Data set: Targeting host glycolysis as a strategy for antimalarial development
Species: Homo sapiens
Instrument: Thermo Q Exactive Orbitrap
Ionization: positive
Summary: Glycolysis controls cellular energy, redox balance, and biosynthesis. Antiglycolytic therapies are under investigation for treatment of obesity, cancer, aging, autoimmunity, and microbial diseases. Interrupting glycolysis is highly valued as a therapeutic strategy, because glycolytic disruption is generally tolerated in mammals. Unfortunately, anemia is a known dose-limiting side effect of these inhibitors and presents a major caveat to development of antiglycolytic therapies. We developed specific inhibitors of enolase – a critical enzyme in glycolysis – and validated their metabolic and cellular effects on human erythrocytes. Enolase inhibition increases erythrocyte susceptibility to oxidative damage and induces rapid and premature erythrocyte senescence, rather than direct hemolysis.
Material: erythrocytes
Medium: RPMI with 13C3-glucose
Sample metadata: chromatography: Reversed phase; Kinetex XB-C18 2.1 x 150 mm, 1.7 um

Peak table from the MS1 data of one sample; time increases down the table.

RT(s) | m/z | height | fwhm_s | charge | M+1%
67 | 760.739 | 2.3e5 | 3 | - | -
67 | 776.713 | 1.9e5 | 3 | - | -
67 | 542.800 | 1.9e5 | 3 | - | -
67 | 640.739 | 1.9e5 | 3 | - | -
67 | 694.749 | 1.6e5 | 3 | - | -
67 | 177.061 | 1.6e5 | 4 | - | -
67 | 844.700 | 1.6e5 | 3 | - | -
67 | 406.825 | 1.5e5 | 3 | - | -
67 | 626.762 | 1.5e5 | 3 | - | -
67 | 558.775 | 1.5e5 | 3 | - | -
67 | 710.723 | 1.3e5 | 3 | - | -
67 | 245.115 | 9.4e4 | 3 | - | -
67 | 708.726 | 2.8e5 | 3 | - | -
67 | 158.964 | 2.6e5 | 7 | - | -
67 | 530.849 | 2.5e5 | 4 | - | -
67 | 310.913 | 2.4e5 | 5 | - | -
67 | 446.888 | 1.7e5 | 3 | - | -
67 | 682.798 | 1.6e5 | 3 | - | -
67 | 79.991 | 1.5e5 | 5 | - | -
67 | 572.751 | 1.3e5 | 3 | - | -
68 | 378.900 | 2.7e5 | 4 | - | -
68 | 784.732 | 2.3e5 | 3 | - | -
68 | 766.759 | 2.3e5 | 4 | - | -
68 | 850.719 | 2.3e5 | 3 | - | -
68 | 360.957 | 2.1e5 | 3 | - | -
68 | 344.984 | 1.9e5 | 4 | - | -
68 | 396.872 | 1.9e5 | 3 | - | -
68 | 548.821 | 1.8e5 | 3 | - | -
68 | 868.693 | 1.7e5 | 3 | - | -
68 | 153.100 | 1.7e5 | 5 | - | -
68 | 150.977 | 1.6e5 | 5 | - | -
68 | 781.686 | 1.4e5 | 3 | - | -
68 | 582.767 | 1.4e5 | 3 | - | -
68 | 229.120 | 1.4e5 | 5 | - | -
68 | 700.770 | 1.3e5 | 3 | - | -
68 | 145.026 | 8.1e4 | 3 | - | -
69 | 898.642 | 2.6e5 | 3 | - | -
69 | 628.691 | 2.5e5 | 3 | - | -
69 | 750.690 | 2.0e5 | 3 | - | -
69 | 666.729 | 1.9e5 | 3 | - | -
